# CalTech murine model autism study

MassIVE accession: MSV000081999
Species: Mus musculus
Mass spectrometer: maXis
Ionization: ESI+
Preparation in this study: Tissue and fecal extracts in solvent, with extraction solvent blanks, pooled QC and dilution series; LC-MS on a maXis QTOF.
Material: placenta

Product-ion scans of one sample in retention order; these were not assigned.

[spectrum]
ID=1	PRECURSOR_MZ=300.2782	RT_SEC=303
m/e | Abund
:--- | :---
300.280 | 1000
246.998 | 133
175.036 | 114
192.986 | 99
199.936 | 95
231.103 | 95
248.723 | 95
166.938 | 91
226.940 | 87
175.071 | 84
222.935 | 84
146.999 | 80
257.013 | 80
123.005 | 76
235.966 | 76
252.995 | 76
281.072 | 76
243.015 | 68
235.168 | 61
275.255 | 57
209.149 | 53

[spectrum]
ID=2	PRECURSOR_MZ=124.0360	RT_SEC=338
m/e | Abund
:--- | :---
80.053 | 1000
84.960 | 786
96.045 | 464
101.023 | 322

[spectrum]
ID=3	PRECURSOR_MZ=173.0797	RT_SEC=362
m/e | Abund
:--- | :---
150.013 | 1000
132.004 | 460
123.022 | 105
149.939 | 101
131.932 | 96
168.024 | 92
155.105 | 88
169.055 | 70
132.887 | 61
84.953 | 53

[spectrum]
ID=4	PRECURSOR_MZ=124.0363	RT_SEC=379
m/e | Abund
:--- | :---
124.038 | 1000
114.022 | 475
80.039 | 225

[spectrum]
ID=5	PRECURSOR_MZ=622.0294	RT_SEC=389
m/e | Abund
:--- | :---
622.031 | 1000
254.920 | 95
539.994 | 61
486.284 | 60
243.939 | 54
289.938 | 51
290.930 | 49
331.952 | 47
393.980 | 46
328.946 | 44
242.952 | 42
533.642 | 40
427.992 | 39
484.418 | 39
589.658 | 39
250.964 | 37
498.890 | 37
246.920 | 36
442.438 | 36
267.936 | 35
293.988 | 35
339.290 | 35

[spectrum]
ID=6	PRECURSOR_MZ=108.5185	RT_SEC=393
m/e | Abund
:--- | :---
96.013 | 1000
87.005 | 692
90.949 | 415
86.010 | 369
99.947 | 369

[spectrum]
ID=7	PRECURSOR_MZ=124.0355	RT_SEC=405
m/e | Abund
:--- | :---
80.050 | 1000

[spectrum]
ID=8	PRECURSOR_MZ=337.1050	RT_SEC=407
m/e | Abund
:--- | :---
337.101 | 1000
222.994 | 154
264.994 | 144
156.985 | 140
312.193 | 119
191.969 | 116
213.987 | 116
129.076 | 112
317.213 | 109
262.060 | 102
280.980 | 102
230.870 | 88
276.976 | 88
145.052 | 77
167.084 | 77
185.011 | 74
219.018 | 74
272.126 | 74
310.990 | 74
300.975 | 70
275.217 | 67
311.320 | 67

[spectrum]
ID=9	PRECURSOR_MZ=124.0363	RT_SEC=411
m/e | Abund
:--- | :---
80.050 | 1000
90.949 | 962
108.012 | 808
115.968 | 615

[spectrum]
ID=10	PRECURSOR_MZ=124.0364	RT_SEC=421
m/e | Abund
:--- | :---
124.038 | 1000
80.044 | 688
117.958 | 584
78.034 | 458
100.994 | 438

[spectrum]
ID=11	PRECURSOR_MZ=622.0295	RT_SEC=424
m/e | Abund
:--- | :---
622.027 | 1000
333.962 | 77
558.022 | 62
212.910 | 55
292.928 | 53
478.000 | 52
312.106 | 50
356.939 | 48
415.971 | 44
540.012 | 44
353.958 | 43
558.998 | 43
501.613 | 41
502.517 | 41
504.806 | 41
310.986 | 40
288.932 | 39
331.952 | 39
351.963 | 39
228.909 | 38
354.964 | 38
284.944 | 36

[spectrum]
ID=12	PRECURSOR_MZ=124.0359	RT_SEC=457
m/e | Abund
:--- | :---
124.039 | 1000
78.033 | 625

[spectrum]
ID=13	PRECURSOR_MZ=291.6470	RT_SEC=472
m/e | Abund
:--- | :---
240.101 | 1000
198.969 | 945
89.061 | 746
86.095 | 673
88.041 | 655
152.102 | 582
225.065 | 582
204.923 | 563
271.020 | 545
151.100 | 527
193.999 | 527
274.185 | 527
193.057 | 473
267.028 | 455
174.025 | 418
210.970 | 418
250.186 | 400
104.105 | 382
252.112 | 382
180.955 | 364
205.116 | 345
141.173 | 309

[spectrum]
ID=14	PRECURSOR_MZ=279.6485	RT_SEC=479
m/e | Abund
:--- | :---
219.160 | 1000
198.971 | 939
215.092 | 939
99.045 | 849
243.996 | 818
203.109 | 788
105.068 | 758
167.032 | 758
118.922 | 727
97.065 | 697
234.070 | 697
238.972 | 697
245.164 | 667
199.981 | 636
131.003 | 606
212.999 | 606
219.022 | 606
254.993 | 606
154.947 | 576
206.917 | 576
267.953 | 576
112.985 | 515

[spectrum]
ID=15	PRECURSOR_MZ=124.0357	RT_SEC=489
m/e | Abund
:--- | :---
113.965 | 1000
80.051 | 714
118.841 | 600
97.049 | 429

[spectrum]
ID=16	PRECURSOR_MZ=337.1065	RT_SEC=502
m/e | Abund
:--- | :---
335.320 | 1000
251.174 | 894
156.995 | 789
263.006 | 763
335.213 | 711
335.183 | 658
207.138 | 605
80.951 | 579
84.958 | 579
249.099 | 579
166.206 | 552
171.210 | 552
277.141 | 552
289.116 | 552
307.116 | 552
123.047 | 526
261.031 | 526
222.962 | 500
292.988 | 474
277.212 | 421
77.083 | 395
149.012 | 395

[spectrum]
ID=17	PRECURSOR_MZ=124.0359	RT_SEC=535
m/e | Abund
:--- | :---
124.037 | 1000
84.959 | 588
116.967 | 309

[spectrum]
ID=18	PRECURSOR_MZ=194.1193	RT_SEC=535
m/e | Abund
:--- | :---
194.118 | 1000
183.017 | 315
190.991 | 207
133.976 | 177
136.051 | 153
157.034 | 143
192.015 | 133
162.962 | 123
169.943 | 123
177.096 | 123
135.041 | 113
135.020 | 89
152.949 | 74
185.027 | 54

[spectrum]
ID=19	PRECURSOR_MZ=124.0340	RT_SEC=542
m/e | Abund
:--- | :---
116.971 | 1000
80.044 | 762
78.034 | 595
113.026 | 571
96.042 | 381
89.033 | 333

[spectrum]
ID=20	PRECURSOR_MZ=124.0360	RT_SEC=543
m/e | Abund
:--- | :---
124.039 | 1000
80.054 | 576

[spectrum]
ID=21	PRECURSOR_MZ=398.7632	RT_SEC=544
m/e | Abund
:--- | :---
337.208 | 1000
398.763 | 795
338.206 | 430
355.215 | 275
319.188 | 229
339.211 | 213
331.227 | 209
125.000 | 193
378.764 | 184
86.097 | 176
257.106 | 160
194.021 | 152
270.058 | 135
337.157 | 123
119.077 | 115
323.248 | 115
136.076 | 111
125.026 | 107
240.099 | 107
276.052 | 107
386.769 | 107
392.298 | 107

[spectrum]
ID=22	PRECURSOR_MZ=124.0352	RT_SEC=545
m/e | Abund
:--- | :---
115.967 | 1000
124.039 | 850
96.044 | 625
94.888 | 525
80.047 | 500

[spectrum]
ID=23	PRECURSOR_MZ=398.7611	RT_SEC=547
m/e | Abund
:--- | :---
337.206 | 1000
355.218 | 311
398.757 | 301
86.097 | 232
319.203 | 184
313.203 | 163
331.216 | 140
339.212 | 115
161.057 | 102
239.244 | 92
359.167 | 87
185.055 | 79
193.047 | 79
316.321 | 79
104.108 | 74
306.956 | 71
271.142 | 69
146.995 | 66
163.015 | 66
167.143 | 66
322.979 | 64
331.038 | 64

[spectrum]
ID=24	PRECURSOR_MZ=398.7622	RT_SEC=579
m/e | Abund
:--- | :---
337.207 | 1000
398.759 | 344
331.218 | 341
339.221 | 275
355.222 | 268
378.751 | 149
163.015 | 136
397.110 | 126
216.980 | 119
338.208 | 113
269.027 | 109
332.214 | 109
127.111 | 106
184.068 | 103
249.180 | 99
261.231 | 99
294.852 | 99
317.926 | 99
177.126 | 96
340.221 | 96
168.140 | 93
195.027 | 93

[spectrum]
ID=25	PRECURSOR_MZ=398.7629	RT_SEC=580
m/e | Abund
:--- | :---
337.203 | 1000
398.762 | 318
287.141 | 226
86.097 | 137
339.218 | 122
163.014 | 120
355.208 | 115
331.211 | 104
231.088 | 99
389.265 | 97
283.138 | 94
309.688 | 94
188.909 | 86
115.966 | 84
257.041 | 84
190.000 | 81
357.228 | 81
221.815 | 79
345.054 | 79
396.409 | 79
331.871 | 74
168.947 | 71

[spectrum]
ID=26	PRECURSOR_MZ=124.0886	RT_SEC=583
m/e | Abund
:--- | :---
124.089 | 1000
84.961 | 452
80.050 | 298
115.966 | 167
116.968 | 167

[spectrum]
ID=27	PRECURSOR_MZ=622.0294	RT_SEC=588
m/e | Abund
:--- | :---
622.030 | 1000
540.014 | 110
245.937 | 90
184.079 | 86
393.972 | 73
227.927 | 68
335.071 | 64
395.970 | 64
418.719 | 64
574.643 | 62
270.008 | 59
371.964 | 53
497.212 | 53
118.083 | 51
550.050 | 51
424.350 | 50
474.140 | 50
356.252 | 48
361.215 | 48
580.856 | 48
620.430 | 48
278.273 | 46

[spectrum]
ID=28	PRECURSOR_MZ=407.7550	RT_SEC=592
m/e | Abund
:--- | :---
331.212 | 1000
337.165 | 975
167.024 | 575
184.074 | 562
159.020 | 513
336.175 | 488
239.044 | 475
205.018 | 450
231.035 | 438
349.196 | 425
405.277 | 425
264.276 | 413
188.024 | 400
210.052 | 400
214.932 | 400
386.767 | 400
314.215 | 387
198.954 | 375
311.191 | 363
161.007 | 350
313.209 | 350
185.028 | 337

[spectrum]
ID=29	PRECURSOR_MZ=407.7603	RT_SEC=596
m/e | Abund
:--- | :---
337.162 | 1000
184.072 | 982
331.209 | 737
86.101 | 649
395.772 | 526
335.172 | 518
199.028 | 500
264.265 | 421
179.049 | 404
396.278 | 386
255.082 | 360
211.063 | 342
149.045 | 298
405.299 | 298
353.030 | 290
313.217 | 281
354.841 | 281
338.166 | 272
171.011 | 254
378.833 | 254
387.769 | 254
330.133 | 246

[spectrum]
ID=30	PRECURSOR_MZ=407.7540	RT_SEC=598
m/e | Abund
:--- | :---
331.222 | 1000
395.769 | 935
337.168 | 757
124.999 | 589
185.080 | 505
199.028 | 486
366.350 | 411
391.316 | 402
174.990 | 383
339.223 | 346
176.997 | 327
269.101 | 327
314.197 | 327
186.235 | 318
265.106 | 318
316.116 | 318
339.166 | 318
150.022 | 308
295.248 | 308
399.852 | 308
330.897 | 290
86.099 | 280
